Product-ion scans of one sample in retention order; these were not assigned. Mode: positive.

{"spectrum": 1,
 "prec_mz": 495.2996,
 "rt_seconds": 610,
 "mass": [99.0815, 158.9660, 183.0284, 221.1371, 226.9536, 242.2594, 242.2840, 256.2686, 257.2642, 270.2753, 270.3137, 288.9199, 298.3089, 361.8102, 362.9300, 375.0124, 396.6733, 416.9972, 427.3458, 433.9892, 446.7992, 462.3131, 476.3888, 492.4346, 492.5503, 493.3126, 493.3739, 493.5537, 495.3004],
 "ab": [1, 1, 1, 1, 5, 1, 1, 1, 1, 1, 1, 1, 1, 1, 1, 1, 1, 1, 1, 1, 1, 1, 1, 1, 2, 1, 1, 3, 100]}

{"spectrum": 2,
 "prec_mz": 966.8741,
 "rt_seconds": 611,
 "mass": [123.9380, 226.9492, 235.1599, 242.9266, 260.9885, 265.1787, 267.9702, 289.9221, 390.9226, 395.2000, 424.8988, 426.9033, 431.9268, 492.5422, 494.5647, 495.2986, 495.5644, 496.2978, 496.5733, 498.5458, 533.2785, 572.4857, 655.4437, 692.5771, 700.4036, 770.8246, 777.5200, 781.8604, 827.4061, 896.4547, 902.4896, 948.6877, 964.5330, 964.5800, 964.6427, 966.8814],
 "ab": [7, 13, 9, 9, 10, 7, 8, 7, 9, 7, 8, 7, 8, 17, 100, 35, 66, 10, 10, 7, 7, 7, 9, 7, 7, 9, 7, 7, 7, 7, 7, 7, 8, 7, 7, 8]}

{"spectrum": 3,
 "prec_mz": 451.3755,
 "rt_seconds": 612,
 "mass": [226.9522, 244.9284, 267.0879, 295.1953, 301.1858, 306.1768, 320.8789, 337.8596, 341.1772, 349.2312, 356.2212, 358.2300, 375.8338, 381.0997, 381.3007, 382.3000, 399.3097, 413.2649, 416.2537, 430.8395, 434.8063, 435.3751, 449.2406, 449.3233, 449.8206, 451.3748],
 "ab": [4, 5, 5, 5, 4, 5, 4, 4, 4, 4, 5, 7, 6, 4, 16, 6, 4, 14, 6, 5, 4, 4, 7, 4, 8, 100]}

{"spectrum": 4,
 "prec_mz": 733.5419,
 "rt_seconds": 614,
 "mass": [106.9443, 158.9651, 198.9594, 200.9549, 226.9505, 227.1382, 242.9235, 281.8724, 288.7101, 294.9321, 306.8878, 329.0196, 332.2732, 360.2936, 362.9311, 393.2912, 401.3008, 430.9046, 456.1834, 456.3833, 472.3722, 481.3079, 494.5644, 495.5728, 523.6017, 561.4717, 597.4390, 664.4117, 666.4243, 696.3482, 708.3323, 718.6087, 729.3837, 731.2125, 731.5327, 733.5400],
 "ab": [7, 7, 5, 6, 20, 10, 6, 5, 6, 5, 5, 7, 6, 7, 6, 5, 6, 9, 6, 6, 7, 5, 10, 6, 8, 7, 6, 6, 6, 6, 5, 9, 6, 6, 6, 100]}

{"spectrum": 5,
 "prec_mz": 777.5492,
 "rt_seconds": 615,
 "mass": [129.0685, 141.1606, 226.8742, 226.9548, 235.1384, 238.9104, 240.1981, 240.2567, 265.2726, 274.1171, 298.9688, 306.8991, 308.8363, 313.2662, 338.2716, 338.9821, 352.2466, 360.2368, 466.5330, 485.4782, 489.4373, 494.5229, 497.3057, 521.3238, 523.6022, 524.6138, 571.4048, 576.5021, 616.2362, 616.4980, 736.0477, 774.8684, 774.9964, 775.3954, 775.5296, 777.5471],
 "ab": [7, 6, 6, 8, 6, 8, 6, 8, 7, 10, 6, 8, 7, 12, 7, 8, 7, 7, 8, 6, 7, 7, 15, 11, 6, 8, 8, 7, 7, 7, 7, 10, 9, 6, 7, 100]}

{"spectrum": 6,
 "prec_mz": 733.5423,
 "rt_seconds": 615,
 "mass": [129.0730, 158.9633, 159.9663, 190.9176, 221.2258, 226.8472, 226.9509, 242.9358, 258.8352, 335.2437, 352.2279, 355.1700, 362.9222, 375.3283, 418.8524, 427.3473, 428.1953, 449.3310, 458.3836, 465.2270, 474.3943, 475.3919, 576.6837, 597.3900, 644.4881, 700.5349, 702.8597, 713.3253, 715.4851, 717.8615, 718.5928, 729.5607, 730.6094, 730.9807, 731.5646, 733.5383],
 "ab": [7, 8, 8, 7, 8, 7, 13, 7, 10, 7, 8, 7, 19, 7, 7, 7, 8, 7, 7, 7, 7, 7, 7, 8, 7, 7, 10, 7, 8, 7, 7, 7, 7, 7, 11, 100]}

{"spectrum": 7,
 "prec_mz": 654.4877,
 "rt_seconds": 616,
 "mass": [135.0631, 136.0851, 149.1304, 157.0645, 158.9632, 184.8910, 226.9533, 238.1542, 249.2521, 294.9369, 317.2135, 318.1216, 325.2586, 362.9277, 384.2962, 387.2555, 387.2907, 405.8388, 415.2755, 450.8088, 592.5239, 618.5110, 620.4008, 620.9111, 636.4569, 641.9239, 647.0626, 650.4744, 650.9436, 651.4392, 651.4799, 651.5459, 652.4698, 654.4888],
 "ab": [6, 6, 5, 7, 6, 5, 6, 6, 5, 7, 6, 6, 6, 6, 7, 6, 6, 6, 9, 7, 4, 6, 5, 7, 8, 7, 6, 7, 7, 10, 7, 6, 9, 100]}

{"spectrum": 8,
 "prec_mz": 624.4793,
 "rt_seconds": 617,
 "mass": [142.9336, 158.9648, 198.1095, 226.9581, 252.1986, 262.2469, 284.8170, 305.1536, 311.2977, 340.3576, 354.2403, 368.2248, 488.7695, 549.3508, 590.7099, 592.7773, 606.4529, 608.4457, 621.4125, 621.4584, 621.9037, 622.2927, 622.4113, 622.4641, 622.5060, 622.9290, 624.4797],
 "ab": [11, 9, 9, 8, 9, 9, 9, 9, 8, 15, 9, 10, 7, 8, 8, 11, 5, 6, 7, 7, 7, 7, 5, 9, 8, 9, 100]}

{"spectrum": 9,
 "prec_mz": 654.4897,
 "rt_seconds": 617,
 "mass": [114.0568, 145.9801, 200.1570, 200.9434, 202.1471, 219.1701, 299.2647, 306.2822, 322.1706, 334.2786, 349.2793, 350.8657, 352.2315, 368.2362, 382.3048, 412.2147, 432.2532, 471.8615, 564.3943, 569.3891, 585.4634, 605.7912, 651.5585, 652.5074, 654.4872],
 "ab": [6, 6, 10, 6, 6, 7, 7, 8, 6, 6, 6, 7, 6, 6, 7, 8, 8, 6, 8, 7, 7, 7, 5, 4, 100]}

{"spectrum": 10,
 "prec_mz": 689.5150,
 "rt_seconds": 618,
 "mass": [135.0885, 179.1075, 191.1817, 209.0620, 226.9555, 227.9592, 252.8756, 312.1857, 330.2444, 337.2401, 357.1458, 362.9353, 380.2686, 396.1500, 420.8891, 430.9055, 508.8417, 550.7515, 574.3251, 574.7783, 619.5015, 621.4102, 621.8866, 668.4706, 670.8656, 676.4188, 682.3329, 685.9771, 686.3994, 686.4443, 686.8583, 687.3801, 687.4259, 687.6191, 687.6932, 689.5161],
 "ab": [4, 4, 4, 5, 8, 4, 4, 4, 4, 4, 4, 4, 4, 4, 7, 5, 5, 4, 4, 4, 4, 6, 4, 5, 4, 4, 4, 4, 5, 5, 4, 4, 4, 7, 5, 100]}

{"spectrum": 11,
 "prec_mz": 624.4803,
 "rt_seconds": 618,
 "mass": [158.9749, 190.0469, 190.9837, 201.1552, 264.2727, 294.9901, 311.2943, 329.2469, 340.1925, 340.3599, 341.3603, 350.8733, 362.9296, 366.1997, 370.2558, 371.2062, 380.2375, 439.2542, 478.1646, 485.2939, 527.4960, 559.3748, 560.9953, 570.8627, 606.4284, 607.4940, 610.4887, 620.9142, 621.4100, 622.4150, 622.5121, 624.4773],
 "ab": [12, 7, 7, 8, 5, 7, 11, 6, 7, 14, 7, 7, 4, 7, 6, 6, 10, 7, 7, 7, 6, 6, 7, 7, 6, 7, 7, 7, 14, 4, 8, 100]}

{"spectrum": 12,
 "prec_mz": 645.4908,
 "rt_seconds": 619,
 "mass": [85.0567, 158.9664, 226.9502, 227.9487, 252.8756, 318.0436, 323.2219, 371.1602, 392.2339, 396.3323, 424.2569, 440.8157, 442.8713, 493.2624, 494.3195, 503.4237, 509.2414, 519.6967, 614.3750, 627.5677, 642.4182, 643.2660, 645.4882],
 "ab": [4, 4, 4, 4, 4, 5, 5, 5, 4, 4, 3, 4, 6, 5, 6, 4, 4, 4, 4, 4, 5, 4, 100]}

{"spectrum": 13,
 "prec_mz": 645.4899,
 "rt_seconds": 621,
 "mass": [215.0645, 226.9496, 239.9175, 250.1485, 288.9232, 306.9086, 316.1439, 358.2080, 362.9327, 373.3068, 410.4791, 430.9152, 466.7352, 477.3990, 486.8166, 608.4153, 642.4540, 643.4688, 645.4889],
 "ab": [6, 9, 5, 6, 6, 5, 5, 3, 4, 7, 7, 6, 7, 5, 5, 5, 4, 5, 100]}

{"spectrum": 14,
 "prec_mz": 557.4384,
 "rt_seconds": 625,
 "mass": [124.1175, 200.9549, 216.9249, 226.9538, 238.1390, 241.0565, 288.9164, 307.8683, 329.2578, 329.3229, 354.9714, 362.9203, 390.8438, 402.0068, 408.7551, 420.8999, 422.2403, 430.9155, 474.1431, 494.7224, 515.7343, 518.4952, 529.4567, 538.4202, 538.5183, 539.5115, 549.2487, 552.3456, 554.3541, 554.4150, 554.5469, 554.6447, 554.8698, 555.3313, 555.3865, 557.4390],
 "ab": [4, 4, 3, 3, 5, 5, 3, 7, 4, 3, 3, 4, 5, 4, 4, 5, 3, 5, 4, 5, 3, 4, 3, 5, 4, 3, 5, 3, 5, 3, 3, 4, 9, 4, 3, 100]}

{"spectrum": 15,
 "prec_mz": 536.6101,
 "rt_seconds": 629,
 "mass": [109.0623, 121.0982, 132.0866, 132.9894, 142.9445, 174.0140, 200.9498, 268.9648, 270.3073, 352.2360, 446.7276, 453.7878, 466.5289, 492.5467, 495.3023, 496.3351, 508.8015, 520.5139, 532.8787, 533.4025, 534.3356, 534.5892, 536.6089],
 "ab": [7, 6, 6, 7, 8, 7, 7, 7, 8, 7, 6, 7, 6, 7, 6, 9, 6, 10, 6, 6, 6, 6, 100]}

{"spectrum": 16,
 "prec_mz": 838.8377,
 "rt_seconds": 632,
 "mass": [114.1398, 132.9480, 140.0561, 158.9652, 204.0903, 226.9491, 227.0271, 227.9545, 243.2151, 257.1473, 283.1904, 310.1669, 317.1674, 319.9667, 330.1794, 335.2365, 352.2305, 353.2289, 354.2263, 356.2249, 362.9172, 381.2628, 382.2233, 424.2505, 425.2528, 426.2465, 430.9121, 498.9001, 566.8848, 634.8682, 636.9011, 662.5812, 702.8612, 768.4191, 770.8539, 822.4323],
 "ab": [7, 6, 8, 6, 7, 48, 7, 11, 6, 6, 7, 7, 7, 7, 8, 8, 67, 17, 15, 6, 12, 7, 9, 100, 28, 9, 9, 9, 24, 8, 7, 7, 9, 7, 16, 6]}

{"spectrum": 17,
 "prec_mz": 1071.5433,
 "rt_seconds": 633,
 "mass": [158.9660, 226.9497, 272.1665, 302.2298, 344.1097, 378.8997, 456.8466, 505.2160, 522.5897, 522.6274, 523.5956, 531.0606, 601.3565, 620.5472, 634.8986, 647.5336, 661.3676, 697.3935, 771.8635, 781.7376, 802.6212, 830.3223, 874.8056, 880.4713, 908.3103, 933.7694, 935.5666, 935.8328, 936.5716, 937.5682, 942.2614, 992.5428, 1014.7313, 1025.5574, 1042.7748, 1049.5988],
 "ab": [8, 24, 10, 9, 8, 7, 8, 9, 8, 9, 9, 10, 8, 9, 8, 8, 9, 8, 8, 7, 7, 10, 9, 8, 10, 7, 100, 7, 22, 17, 13, 11, 9, 12, 8, 9]}

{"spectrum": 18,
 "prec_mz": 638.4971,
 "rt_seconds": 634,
 "mass": [158.9655, 226.9516, 229.1824, 242.9264, 283.2640, 292.8574, 294.9456, 296.9086, 306.2289, 340.8866, 357.0028, 362.9206, 364.9379, 409.8219, 429.4316, 430.9146, 432.9140, 442.8655, 478.5258, 498.8877, 507.1317, 542.4545, 569.3745, 606.8892, 618.5008, 627.3282, 634.3167, 635.4101, 636.3083, 636.3787, 636.5016, 638.4948],
 "ab": [10, 27, 8, 11, 12, 9, 9, 12, 9, 9, 8, 26, 7, 9, 9, 13, 8, 9, 10, 9, 7, 10, 9, 10, 6, 11, 9, 9, 9, 9, 9, 100]}

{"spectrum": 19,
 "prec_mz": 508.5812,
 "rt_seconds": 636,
 "mass": [137.0570, 154.0240, 169.1570, 190.8736, 226.0774, 226.9483, 252.9674, 253.8799, 256.2646, 256.3213, 260.8918, 270.3168, 284.3018, 299.3096, 302.1709, 326.8172, 339.1544, 349.3240, 413.2702, 413.8571, 431.4633, 437.3206, 441.2957, 464.1158, 474.2859, 499.4658, 505.3054, 506.5650, 508.5790],
 "ab": [6, 6, 7, 6, 5, 13, 6, 6, 6, 8, 5, 6, 5, 6, 10, 6, 6, 5, 5, 5, 6, 5, 5, 6, 6, 5, 5, 4, 100]}

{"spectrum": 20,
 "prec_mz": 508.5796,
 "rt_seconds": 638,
 "mass": [59.0498, 142.9401, 158.9559, 200.9491, 226.9530, 240.2690, 252.8755, 256.2703, 257.3004, 264.1747, 265.8791, 270.3123, 281.0675, 284.2900, 302.1743, 306.9023, 308.8961, 329.2432, 353.2633, 362.9200, 366.2110, 373.7105, 414.7807, 439.0455, 451.0877, 456.8253, 501.7726, 505.5425, 506.2963, 506.5635, 508.5813],
 "ab": [6, 5, 4, 4, 8, 4, 4, 9, 4, 4, 4, 5, 4, 4, 4, 3, 4, 5, 5, 5, 4, 5, 4, 4, 4, 5, 4, 4, 5, 8, 100]}

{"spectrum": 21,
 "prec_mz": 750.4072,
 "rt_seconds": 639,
 "mass": [158.9666, 203.0679, 226.9509, 252.8787, 315.0371, 322.8784, 376.2465, 378.9073, 380.2568, 394.2270, 460.4013, 472.3243, 478.0644, 494.1998, 494.5655, 495.5818, 497.2979, 522.5893, 537.2612, 542.8950, 550.5131, 578.5540, 586.5717, 589.4771, 664.5549, 678.4130, 685.2681, 693.0533, 696.3441, 709.3812, 710.3810, 711.3787, 721.4922, 746.8468, 747.8518, 748.5374],
 "ab": [36, 17, 25, 14, 14, 14, 15, 29, 13, 13, 17, 18, 17, 18, 18, 15, 16, 18, 16, 19, 14, 14, 19, 22, 13, 13, 19, 13, 21, 100, 42, 51, 14, 30, 17, 14]}

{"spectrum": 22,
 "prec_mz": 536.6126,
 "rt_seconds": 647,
 "mass": [142.9327, 158.9711, 197.9697, 200.8667, 200.9567, 226.9483, 256.3024, 270.3207, 285.3316, 298.9863, 306.2119, 314.2466, 314.9032, 335.1748, 341.0487, 352.2282, 366.9088, 398.8328, 421.9052, 441.2949, 447.2259, 450.8219, 489.8123, 516.7475, 533.3586, 534.3446, 534.3824, 534.4238, 536.6134],
 "ab": [9, 10, 8, 10, 12, 7, 8, 11, 8, 10, 9, 8, 8, 7, 7, 13, 7, 8, 8, 8, 7, 9, 5, 8, 9, 11, 10, 8, 100]}

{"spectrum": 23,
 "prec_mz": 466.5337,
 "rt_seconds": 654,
 "mass": [155.2019, 158.9624, 197.1501, 226.9474, 242.2792, 264.9326, 311.1108, 312.0893, 312.8263, 329.2183, 353.8026, 362.9302, 424.9728, 430.9195, 463.3490, 463.5204, 463.7819, 463.8204, 464.2917, 466.5356],
 "ab": [2, 2, 2, 2, 2, 2, 3, 1, 2, 2, 2, 2, 2, 2, 2, 2, 2, 2, 1, 100]}

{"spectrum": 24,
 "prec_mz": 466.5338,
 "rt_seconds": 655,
 "mass": [90.9732, 135.1163, 158.9628, 184.0071, 205.0866, 206.0026, 226.9472, 227.1501, 227.9563, 242.2810, 260.9465, 271.3331, 277.2135, 280.8573, 291.3199, 294.9422, 303.2652, 313.8301, 324.8592, 329.2902, 343.3089, 350.7241, 352.8148, 355.7967, 362.9314, 363.2576, 382.8773, 399.2061, 415.8110, 423.3328, 427.2403, 463.2662, 463.7685, 463.8157, 463.8457, 466.5334],
 "ab": [3, 3, 4, 2, 4, 2, 5, 3, 3, 2, 3, 3, 3, 3, 3, 3, 3, 3, 3, 3, 2, 3, 3, 3, 2, 2, 3, 2, 3, 3, 3, 2, 5, 3, 3, 100]}

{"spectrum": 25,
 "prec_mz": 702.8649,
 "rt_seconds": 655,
 "mass": [90.9523, 109.9099, 158.9640, 226.9512, 226.9911, 227.9487, 229.0047, 255.1309, 301.2513, 311.0613, 362.9248, 404.3285, 420.2221, 430.9145, 431.9115, 432.9778, 496.9247, 498.8998, 515.9239, 525.3016, 556.5163, 566.8777, 609.3286, 621.4796, 633.1844, 633.4020, 634.4194, 634.8842, 636.4236, 652.8827, 689.4688, 699.7817, 700.4716, 700.5800, 700.8245, 701.0300],
 "ab": [11, 9, 32, 100, 9, 14, 9, 10, 10, 9, 29, 9, 10, 91, 9, 10, 8, 26, 10, 12, 8, 19, 8, 9, 8, 7, 9, 9, 9, 10, 9, 8, 11, 7, 8, 9]}

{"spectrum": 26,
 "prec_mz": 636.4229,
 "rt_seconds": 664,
 "mass": [157.0921, 158.9630, 226.9506, 242.2416, 255.1280, 294.9348, 334.1007, 336.2433, 345.3258, 354.2333, 362.9234, 389.7077, 396.2170, 420.2165, 429.4611, 430.9134, 431.9104, 438.2272, 440.2688, 450.2390, 494.5854, 497.3735, 498.8882, 537.5825, 545.3981, 553.2772, 566.8803, 599.4648, 616.6321, 633.4224, 633.5027, 634.4139, 634.4699, 634.5585, 634.7251, 636.4235],
 "ab": [9, 27, 100, 8, 9, 14, 15, 8, 10, 8, 79, 10, 9, 10, 8, 50, 11, 12, 10, 11, 9, 8, 17, 8, 8, 10, 14, 8, 8, 19, 12, 22, 14, 10, 9, 80]}

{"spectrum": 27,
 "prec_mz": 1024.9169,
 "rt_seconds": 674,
 "mass": [226.9547, 227.9485, 243.9479, 294.9385, 352.2363, 365.2136, 393.2670, 464.1711, 480.5543, 492.5383, 494.5632, 495.5693, 496.5854, 497.5658, 498.9007, 498.9985, 621.4245, 645.4075, 646.8494, 648.4449, 651.8578, 669.8446, 693.4039, 716.7308, 753.5480, 754.4881, 754.5488, 757.8267, 764.5314, 795.8008, 803.5115, 859.5135, 957.6763, 973.1055, 979.5110, 1022.8492],
 "ab": [16, 10, 10, 9, 9, 9, 9, 10, 9, 9, 100, 33, 15, 10, 9, 9, 12, 9, 9, 12, 12, 10, 10, 9, 37, 9, 21, 9, 9, 11, 9, 9, 9, 10, 9, 15]}

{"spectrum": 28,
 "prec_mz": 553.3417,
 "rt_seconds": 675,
 "mass": [142.9372, 156.9895, 158.9658, 185.1344, 226.9478, 227.1378, 235.0466, 254.2825, 280.2536, 282.3109, 331.2286, 353.2555, 385.1664, 430.9153, 441.2161, 442.2157, 443.2319, 472.2979, 477.2896, 480.7484, 485.3546, 492.5531, 497.1638, 497.2781, 497.9509, 498.1229, 498.2806, 498.3498, 499.2819, 530.8392, 537.4130, 550.3977, 550.6285, 551.4083, 551.4911, 551.6363],
 "ab": [2, 2, 2, 2, 4, 2, 2, 5, 3, 2, 3, 2, 2, 2, 4, 4, 3, 3, 3, 2, 2, 3, 4, 100, 2, 3, 33, 2, 10, 3, 3, 2, 12, 3, 2, 9]}

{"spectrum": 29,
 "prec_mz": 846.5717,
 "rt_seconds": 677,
 "mass": [95.0849, 226.9523, 295.2566, 362.9278, 369.1457, 369.3675, 380.2838, 430.9191, 481.2157, 501.3177, 522.5920, 576.8028, 601.2242, 639.4045, 641.3738, 645.3975, 646.4092, 646.8267, 726.6214, 728.6125, 748.5982, 766.4093, 766.6132, 767.6188, 770.4645, 775.5168, 777.5495, 808.0233, 816.0001, 827.4279, 843.5330, 843.5983, 844.5398, 844.5827, 844.9413, 846.5713],
 "ab": [11, 26, 11, 11, 10, 11, 11, 11, 9, 9, 16, 10, 14, 10, 9, 9, 10, 11, 27, 16, 11, 9, 47, 22, 9, 9, 11, 13, 9, 10, 11, 10, 33, 10, 17, 100]}

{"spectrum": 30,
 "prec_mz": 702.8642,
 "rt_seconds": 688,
 "mass": [109.0831, 146.1149, 151.0420, 158.9666, 226.9511, 259.0947, 335.2838, 339.2643, 362.9252, 363.9256, 397.0497, 428.9369, 430.9151, 431.9111, 494.5623, 495.5451, 498.9029, 522.5818, 566.8883, 566.9555, 569.3893, 584.3564, 633.4216, 634.8801, 635.4087, 635.4556, 636.4184, 636.5419, 637.8658, 664.9399, 682.5095, 699.4711, 699.5342, 700.5566, 700.9615, 702.8614],
 "ab": [7, 10, 7, 14, 100, 9, 7, 8, 42, 8, 7, 10, 52, 13, 10, 8, 25, 7, 14, 8, 7, 8, 9, 22, 9, 8, 24, 10, 7, 8, 10, 17, 12, 12, 8, 17]}

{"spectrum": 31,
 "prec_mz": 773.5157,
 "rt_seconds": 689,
 "mass": [99.0458, 111.0459, 158.9647, 185.0416, 226.9529, 239.2460, 243.0809, 284.8207, 313.2765, 314.2147, 341.2691, 353.2037, 362.9250, 380.2635, 430.9149, 497.3058, 498.3164, 498.8971, 517.2795, 518.2702, 522.6075, 536.5007, 566.8920, 610.5972, 612.4084, 634.8876, 637.4038, 651.0079, 677.3201, 702.8521, 704.5552, 707.4988, 718.6567, 771.6261, 771.7080, 773.5178],
 "ab": [3, 3, 10, 5, 25, 3, 3, 3, 3, 4, 3, 4, 10, 3, 27, 15, 7, 9, 10, 5, 5, 3, 6, 3, 3, 7, 4, 3, 3, 4, 3, 4, 3, 7, 3, 100]}

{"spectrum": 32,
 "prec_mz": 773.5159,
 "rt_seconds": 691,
 "mass": [80.8729, 103.0613, 127.0415, 158.9654, 226.9521, 227.9530, 263.1635, 267.2084, 299.2065, 301.1687, 313.2688, 337.2660, 358.2302, 362.9232, 363.9349, 379.1867, 381.3292, 430.9150, 437.2004, 497.3021, 498.9015, 499.9068, 500.9117, 517.2686, 518.2960, 566.8915, 611.4830, 634.8771, 636.4188, 637.6301, 702.8703, 704.4497, 770.4215, 770.5604, 770.8193, 773.5161],
 "ab": [6, 5, 6, 19, 48, 10, 7, 6, 6, 5, 7, 7, 6, 18, 6, 6, 6, 34, 6, 10, 32, 9, 8, 11, 5, 41, 7, 16, 7, 7, 7, 6, 5, 10, 8, 100]}

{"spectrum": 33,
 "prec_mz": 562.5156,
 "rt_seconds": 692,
 "mass": [137.1157, 158.9650, 209.0305, 222.9284, 226.9504, 227.9639, 232.0297, 294.9351, 306.2501, 310.3143, 362.9228, 373.8840, 384.2224, 395.0853, 420.9000, 430.9162, 431.2666, 447.2916, 459.0873, 497.2890, 506.5638, 518.4998, 525.8176, 526.3061, 531.5334, 547.8503, 555.4373, 558.5940, 559.3868, 559.5586, 560.3834, 560.4390, 560.5169, 560.5554, 560.9035, 562.5192],
 "ab": [8, 18, 6, 7, 40, 7, 7, 11, 7, 6, 45, 8, 7, 6, 8, 36, 6, 9, 6, 6, 6, 7, 6, 8, 8, 10, 8, 8, 7, 26, 9, 6, 19, 13, 7, 100]}

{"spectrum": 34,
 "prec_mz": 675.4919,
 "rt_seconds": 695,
 "mass": [73.9025, 90.9807, 128.0304, 142.9397, 146.1148, 158.9759, 238.9872, 313.1428, 316.1118, 352.2165, 362.9260, 375.2742, 380.1985, 393.1250, 404.9110, 405.9388, 430.9094, 435.2785, 479.7586, 493.0367, 495.5634, 524.5900, 588.4561, 604.5233, 605.5294, 606.3908, 606.5386, 610.3851, 610.8179, 626.4759, 642.4229, 659.5104, 672.5233, 673.4213, 673.5212, 675.4844],
 "ab": [6, 6, 7, 7, 7, 7, 7, 8, 6, 6, 6, 6, 6, 6, 6, 7, 7, 14, 8, 7, 6, 7, 13, 14, 8, 6, 10, 6, 7, 6, 7, 6, 6, 6, 6, 100]}

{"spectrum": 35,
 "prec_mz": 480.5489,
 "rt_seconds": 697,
 "mass": [175.1579, 176.9431, 221.0955, 230.2409, 240.2721, 258.2783, 268.3089, 282.3094, 370.8419, 385.2409, 408.9762, 439.3166, 441.2875, 442.2961, 447.0807, 477.3205, 477.5011, 478.2472, 478.5012, 480.5483],
 "ab": [5, 7, 4, 4, 5, 4, 3, 4, 4, 4, 5, 4, 5, 3, 6, 4, 4, 7, 4, 100]}

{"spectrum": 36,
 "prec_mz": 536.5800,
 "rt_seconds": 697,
 "mass": [128.9509, 142.9445, 144.0746, 158.9659, 254.2828, 256.2572, 257.2692, 264.2815, 271.3232, 280.2905, 284.2916, 284.3274, 285.2936, 285.3286, 298.9171, 308.7173, 309.1056, 363.7850, 400.9936, 435.8858, 441.2920, 442.7399, 446.2227, 452.7971, 454.7983, 520.5760, 522.5197, 533.3314, 533.3635, 533.8403, 534.3450, 534.5651, 534.6014, 534.8742, 536.5771],
 "ab": [9, 12, 8, 7, 11, 12, 7, 7, 7, 7, 11, 7, 7, 8, 7, 6, 9, 8, 8, 7, 7, 8, 9, 8, 8, 7, 14, 6, 9, 13, 9, 12, 7, 7, 100]}

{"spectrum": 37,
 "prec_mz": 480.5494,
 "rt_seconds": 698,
 "mass": [95.0850, 218.9198, 229.2758, 242.2850, 254.2774, 256.2608, 256.2894, 276.9385, 374.9775, 477.3858, 478.4839, 478.5329, 480.5492],
 "ab": [4, 4, 4, 5, 6, 7, 5, 3, 6, 4, 3, 3, 100]}

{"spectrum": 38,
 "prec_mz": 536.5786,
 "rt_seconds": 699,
 "mass": [142.9397, 158.9659, 200.9576, 226.9487, 243.1312, 244.9844, 256.2639, 265.9765, 282.3135, 284.2984, 285.2943, 326.3434, 430.9164, 431.3063, 441.2879, 441.3214, 453.7930, 457.1231, 471.7863, 503.8301, 504.3127, 506.4156, 522.5215, 533.4943, 533.8153, 534.4420, 534.5710, 536.5792],
 "ab": [6, 7, 8, 6, 6, 6, 12, 9, 6, 12, 8, 8, 10, 7, 8, 9, 7, 7, 6, 7, 6, 6, 6, 7, 10, 5, 6, 100]}

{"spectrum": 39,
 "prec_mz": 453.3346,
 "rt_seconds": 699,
 "mass": [156.1305, 167.1001, 180.9880, 187.0358, 188.0396, 259.0242, 301.1408, 370.8247, 380.2724, 381.2511, 383.2979, 414.2742, 451.2442, 453.3293],
 "ab": [7, 7, 8, 5, 18, 8, 8, 6, 7, 7, 6, 7, 8, 100]}

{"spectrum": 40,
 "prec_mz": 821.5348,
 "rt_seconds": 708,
 "mass": [142.9373, 158.9750, 163.1565, 235.1752, 280.0876, 313.2665, 314.2819, 345.2333, 348.2019, 363.9276, 379.2643, 407.2198, 413.8899, 464.3436, 497.3055, 498.3150, 498.8951, 522.5894, 523.5975, 537.3080, 564.4094, 685.8943, 689.6107, 744.6227, 753.5484, 754.5511, 755.5639, 756.3878, 756.5663, 775.5274, 817.5565, 817.6038, 818.3798, 818.6929, 819.5645, 819.6467],
 "ab": [5, 7, 5, 6, 5, 6, 6, 6, 6, 5, 5, 6, 6, 5, 15, 6, 5, 5, 5, 5, 5, 5, 6, 5, 100, 35, 13, 5, 7, 9, 5, 6, 8, 5, 8, 5]}

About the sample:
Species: Cyanobacteria
Instrument: maXis
Preparation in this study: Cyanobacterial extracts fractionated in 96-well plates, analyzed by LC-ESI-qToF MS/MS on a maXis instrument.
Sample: method: LC-ESI-qToF MS/MS, maXis
Dataset: Cyanobacteria
